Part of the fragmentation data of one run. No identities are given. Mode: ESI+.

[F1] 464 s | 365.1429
strong (>30%): 365.143
medium (5-30%): 243.105 335.197 336.203
weak (<5%): 105.035

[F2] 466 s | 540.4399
strong (>30%): 283.269 340.328
medium (5-30%): 102.093 123.120 133.088 284.274 341.331 366.344 540.437
weak (<5%): 89.061 124.123 177.115 300.298 327.207 342.333 523.431

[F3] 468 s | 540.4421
strong (>30%): 283.269 340.327
medium (5-30%): 102.094 123.119 133.088 341.331 540.437
weak (<5%): 81.073 89.063 177.115 264.275 282.284 284.271 301.297 327.205 342.343 366.347 367.348 537.350

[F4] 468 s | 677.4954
strong (>30%): 365.143 677.496
medium (5-30%): 337.111 366.147
weak (<5%): 133.089 338.117 367.148 631.405 675.471

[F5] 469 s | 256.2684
strong (>30%): 256.269
medium (5-30%): 88.078 102.094 116.109
weak (<5%): 130.127

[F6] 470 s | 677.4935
strong (>30%): 365.143 677.496
medium (5-30%): 337.112 366.147
weak (<5%): 338.113 367.151 675.471

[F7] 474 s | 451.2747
strong (>30%): 451.275
medium (5-30%): 233.158 395.210 435.330
weak (<5%): 89.060 107.086 133.104 135.116 205.162 229.161 367.310 383.335 449.332

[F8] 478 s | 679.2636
strong (>30%): 337.112 350.264 353.273 365.143 677.493
medium (5-30%): 231.148 338.114 350.767 351.266 354.277 366.145
weak (<5%): 133.089 240.155 313.280 331.221 349.278 352.262 367.147 387.250

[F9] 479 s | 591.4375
strong (>30%): 411.370 412.373
medium (5-30%): 589.439
weak (<5%): 393.356 413.377 429.382

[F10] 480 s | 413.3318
strong (>30%): 411.371 413.331
medium (5-30%): 81.073 331.222
weak (<5%): 109.101 111.121 145.103 147.122 157.106 173.136 175.115 185.138 313.212 322.353 378.413 411.293

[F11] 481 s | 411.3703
strong (>30%): 411.369
medium (5-30%): 81.073 91.058 107.089 109.103 145.101 149.133 157.104 159.119 331.219 393.358

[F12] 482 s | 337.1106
strong (>30%): 337.111
medium (5-30%): 335.348

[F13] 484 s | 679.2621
strong (>30%): 337.110 365.142 677.493
medium (5-30%): 338.113 366.145
weak (<5%): 367.153

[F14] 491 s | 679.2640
strong (>30%): 337.110 365.143
medium (5-30%): 338.114 366.145
weak (<5%): 350.310 367.146 677.494

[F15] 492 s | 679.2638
strong (>30%): 337.111 365.143
medium (5-30%): 338.114 350.309 366.146
weak (<5%): 367.152 677.488

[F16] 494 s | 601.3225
strong (>30%): 315.102 601.321
medium (5-30%): 179.071 259.039 471.185 499.252 527.247 545.257
weak (<5%): 159.021 177.033 180.076 197.082 215.048 241.027 316.104 369.115 427.193 443.187 445.211 472.185 489.190 500.253 501.266 502.263 528.251 546.262 547.264 599.419

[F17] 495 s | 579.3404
strong (>30%): 180.992 235.004 262.999
medium (5-30%): 152.997 162.981 199.004 216.993 219.008 237.056 244.988 264.003 319.063 393.137 449.201
weak (<5%): 134.985 181.995 191.014 207.009 236.007 245.993 275.071 281.010 291.068 293.120 337.073 375.127

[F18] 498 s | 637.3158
strong (>30%): 393.093 525.188 581.253 582.255 637.315
medium (5-30%): 147.118 239.050 337.028 394.095 469.126 526.192 583.257
weak (<5%): 338.031 449.154

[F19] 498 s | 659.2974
strong (>30%): 659.297
medium (5-30%): 657.459
weak (<5%): 583.260

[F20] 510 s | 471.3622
strong (>30%): 95.089 109.102 119.086 123.118 137.134 149.132 159.123 161.134 205.123 231.143 453.342 469.365

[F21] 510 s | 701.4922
strong (>30%): 701.490
medium (5-30%): 337.107 365.135
weak (<5%): 184.073 204.093 227.130 309.284 698.499 699.459

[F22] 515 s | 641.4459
strong (>30%): 641.446
weak (<5%): 117.095 133.089 140.068 175.137 189.117 227.129 283.272 305.155 325.205 337.110 345.204 371.246 389.255 447.302 505.344 563.374 638.407 638.443 639.399

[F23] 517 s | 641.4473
strong (>30%): 641.444
medium (5-30%): 303.144
weak (<5%): 117.090 140.070 157.101 175.137 186.126 233.175 264.999 283.267 304.144 325.203 337.110 389.250 447.303 448.294 505.350 621.423 622.430 638.417 639.397

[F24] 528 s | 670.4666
strong (>30%): 670.466
weak (<5%): 117.092 175.135 233.180 244.172 311.295 313.203 389.255 447.301 505.339 545.371 563.385 621.432 667.467 667.523 668.443

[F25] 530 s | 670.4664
strong (>30%): 670.467
weak (<5%): 117.093 157.105 175.137 233.179 313.200 331.213 337.107 371.254 389.250 407.211 447.300 505.345 563.383 621.429 667.407 667.455 667.522 668.515

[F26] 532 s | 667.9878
strong (>30%): 117.091 389.253 447.301 505.341 524.514 665.489
medium (5-30%): 157.103 175.134 215.144 233.181 283.265 331.217 337.126 351.127 407.209 525.509 563.392 621.426

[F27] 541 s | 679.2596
strong (>30%): 337.109 365.140
medium (5-30%): 117.091 338.113 366.142
weak (<5%): 87.046 108.087 137.109 157.126 175.135 367.151

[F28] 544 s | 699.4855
strong (>30%): 699.487
weak (<5%): 81.031 115.075 117.093 157.103 157.123 175.134 186.125 233.177 331.214 337.109 389.259 401.232 447.300 505.343 511.408 563.380 564.389 621.426 679.471 696.465 697.468 697.524

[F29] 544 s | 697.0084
strong (>30%): 117.092 175.136 447.298 505.352 693.466 694.466 695.481
medium (5-30%): 115.076 157.105 186.127 227.135 233.180 244.170 255.157 331.212 337.106 371.249 389.260 390.256 448.318 506.352 563.383 564.387 621.439 622.421 679.456 693.401

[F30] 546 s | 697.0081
strong (>30%): 117.094 175.136 186.125 337.112 447.300 505.345 679.497 693.460 694.465 695.504

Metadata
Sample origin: Homo sapiens
Acquired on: maXis
Preparation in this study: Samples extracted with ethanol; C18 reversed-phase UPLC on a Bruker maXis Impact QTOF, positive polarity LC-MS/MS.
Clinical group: healthy late preterm infant
Method: C18 RP-UPLC maXis Impact positive mode
Material: feces
